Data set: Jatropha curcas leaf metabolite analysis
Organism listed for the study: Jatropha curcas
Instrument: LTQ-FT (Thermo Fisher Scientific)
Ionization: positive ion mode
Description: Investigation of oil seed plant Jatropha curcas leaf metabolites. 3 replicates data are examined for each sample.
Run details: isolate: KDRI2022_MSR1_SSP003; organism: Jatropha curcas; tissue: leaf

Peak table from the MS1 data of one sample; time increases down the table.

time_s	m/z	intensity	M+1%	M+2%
2105	817.974	3.2e3	-	-
2105	376.022	3.1e3	-	-
2105	304.646	3.1e3	-	-
2107	539.544	4.2e3	-	-
2107	613.212	2.8e3	-	-
2110	405.212	4.5e3	-	-
2110	812.976	3.0e3	-	-
2114	271.189	1.6e4	-	-
2116	582.349	1.4e4	31	-
2116	587.295	4.6e3	-	-
2118	309.004	6.3e3	-	-
2120	1046.460	1.9e4	42	-
2120	266.233	6.2e3	-	-
2120	541.281	5.5e3	-	-
2120	539.631	4.5e3	-	-
2120	539.551	4.1e3	-	-
2122	470.357	8.4e3	-	-
2122	1046.430	3.8e3	-	-
2122	1046.390	3.0e3	-	-
2124	305.143	5.3e3	-	-
2124	996.423	4.6e3	-	-
2124	611.214	2.7e3	-	-
2125	1014.432	1.0e4	-	-
2125	405.458	6.0e3	-	-
2128	298.189	4.0e3	-	-
2129	304.641	1.4e4	-	-
2129	309.004	6.1e3	-	-
2132	811.921	1.7e4	-	-
2133	541.281	7.6e3	-	-
2133	631.263	3.2e3	-	-
2133	609.236	2.9e3	-	-
2135	376.043	1.9e4	13	80
2135	433.113	9.9e3	-	-
2135	610.212	9.3e3	-	-
2135	1047.463	8.7e3	-	-
2135	266.233	7.0e3	-	-
2135	405.208	6.9e3	-	-
2135	405.196	6.8e3	-	-
2135	818.915	6.1e3	-	-
2135	415.449	4.9e3	-	-
2135	608.267	4.7e3	64	-
2135	553.931	4.2e3	-	-
2135	203.097	3.9e3	62	-
2135	376.022	3.1e3	-	-
2135	376.048	3.0e3	-	-
2135	607.241	2.9e3	-	-
2135	561.851	2.8e3	-	-
2137	236.184	1.9e4	-	-
2139	645.273	1.0e4	-	-
2139	640.318	7.6e3	-	-
2139	359.751	5.3e3	-	-
2143	405.458	6.3e3	-	-
2143	843.407	3.3e3	-	-
2143	611.278	3.3e3	-	-
2143	1118.640	2.6e3	-	-
2147	632.285	1.2e4	-	-
2147	818.968	4.2e3	-	-
2148	1124.650	1.1e4	-	-
2148	208.039	5.6e3	-	-
2148	359.755	4.5e3	-	-
2148	821.863	3.4e3	-	-
2150	272.191	4.7e3	-	-
2150	380.042	4.5e3	-	-
2150	539.602	4.5e3	-	-
2150	269.809	4.3e3	-	-
2150	539.557	4.0e3	-	-
2150	551.352	3.9e3	-	-
2150	1102.617	2.9e3	-	-
2152	304.635	9.6e3	61	-
2152	603.299	7.0e3	-	-
2152	822.394	3.2e3	-	-
2152	810.843	2.7e3	-	-
2154	598.344	6.9e3	-	-
2154	539.586	4.0e3	-	-
2154	818.940	3.4e3	-	-
2154	611.215	2.8e3	-	-
2156	235.183	1.4e4	-	-
2156	405.208	7.0e3	-	-
2156	266.233	6.1e3	-	-
2156	811.876	4.4e3	-	-
2158	309.004	6.3e3	-	-
2158	540.605	3.2e3	-	-
2160	359.731	4.0e3	-	-
2160	298.189	3.9e3	-	-
2160	810.342	2.8e3	-	-
2162	236.184	1.7e4	-	-
2162	311.001	5.0e3	-	-
2162	272.191	3.7e3	-	-
2162	312.998	3.3e3	-	-
2162	812.977	2.9e3	-	-
2164	821.362	3.4e3	-	-
2164	832.398	3.0e3	-	-
2165	342.264	7.0e3	-	-
2167	471.219	1.2e4	-	-
2167	229.141	1.1e4	-	-
2167	304.635	6.9e3	-	-
2167	207.159	5.3e3	-	-
2167	229.137	4.5e3	-	-
2167	229.140	3.4e3	-	-
2169	466.264	1.3e4	-	-
2169	541.281	1.1e4	-	-
2169	269.811	3.9e3	-	-
2169	405.710	3.0e3	-	-
2169	553.576	2.8e3	-	-
2169	641.271	2.7e3	-	-
2171	431.227	8.0e3	-	-
2171	551.352	5.4e3	-	-
2171	224.186	3.2e3	-	-
2171	821.893	2.9e3	-	-
2173	405.459	7.5e3	-	-
2173	580.333	7.3e3	-	-
2173	305.136	7.1e3	-	-
2173	539.548	4.5e3	-	-
2173	533.191	4.2e3	-	-
2173	266.228	3.1e3	-	-
2175	380.022	1.7e4	-	-
2175	821.407	1.6e4	-	-
2175	585.288	1.5e4	-	-
2175	431.228	1.4e4	-	-
2175	1102.700	1.2e4	-	-
2175	304.641	1.2e4	61	-
2175	309.991	1.1e4	-	-
2175	249.206	1.1e4	-	-
2175	304.634	9.3e3	-	-
2175	405.208	8.8e3	-	-
2175	382.029	6.9e3	-	-
2175	484.275	5.8e3	-	-
2175	570.827	5.6e3	-	-
2175	489.231	5.0e3	-	-
2175	471.205	4.5e3	-	-
2175	413.217	4.2e3	-	-
2175	431.215	3.8e3	-	-
2175	466.250	3.1e3	-	-
2175	405.214	3.1e3	-	-
2177	612.209	8.5e3	-	-
2177	309.004	7.9e3	-	-
2177	305.135	6.4e3	-	-
2177	249.202	4.5e3	-	-
2177	818.414	4.3e3	-	-
2178	801.392	1.4e4	-	-
2178	854.391	8.6e3	34	-
2178	854.422	8.5e3	-	-
2178	266.233	5.0e3	-	-
2181	819.403	9.4e3	-	-
2181	612.290	4.3e3	-	-
2183	891.421	1.3e4	-	-
2183	492.339	3.0e3	-	-
2183	822.910	2.8e3	-	-
2186	812.977	3.0e3	-	-
2186	1118.691	2.7e3	-	-
2188	208.039	5.8e3	-	-
2190	611.303	3.4e3	-	-
2192	304.641	1.1e4	-	-
2192	382.029	7.5e3	-	-
2192	553.930	6.8e3	-	-
2192	562.342	6.3e3	-	-
2192	266.233	5.8e3	-	-
2192	570.827	4.8e3	-	-
2192	405.698	3.0e3	-	-
2194	608.275	4.7e3	62	-
2194	1127.692	3.0e3	-	-
2196	415.198	6.4e3	-	-
2196	415.449	4.6e3	-	-
2196	539.596	3.7e3	-	-
2200	223.465	2.7e3	-	-
2201	236.184	1.4e4	-	-
2203	405.459	6.7e3	-	-
2207	870.384	1.4e4	-	-
2207	875.339	1.3e4	-	-
2207	875.373	1.3e4	41	-
2207	835.397	1.1e4	-	-
2207	249.206	9.8e3	-	-
2207	382.029	6.2e3	-	-
2207	871.421	5.7e3	-	-
2207	541.615	4.3e3	-	-
2207	405.710	2.6e3	-	-
2210	907.416	7.5e3	-	-
2210	902.461	6.8e3	-	-
2210	596.328	6.5e3	-	-
2210	266.233	5.6e3	-	-
2212	570.325	7.4e3	-	-
2212	818.969	3.4e3	-	-
2214	309.004	6.0e3	-	-
2214	298.189	3.5e3	-	-
2214	635.297	3.2e3	-	-
2216	811.443	2.9e3	-	-
2217	541.282	7.7e3	-	-
2217	812.421	6.3e3	-	-
2217	844.458	4.4e3	-	-
2217	405.709	2.8e3	-	-
2217	376.047	2.6e3	-	-
2219	731.347	1.6e4	-	-
2219	483.220	1.4e4	-	-
2219	726.391	1.2e4	-	-
2219	374.159	3.8e3	-	-
2219	726.357	3.5e3	-	-
2219	376.022	3.1e3	-	-
2223	553.929	6.6e3	-	-
2223	266.233	5.9e3	-	-
2223	405.449	5.1e3	-	-
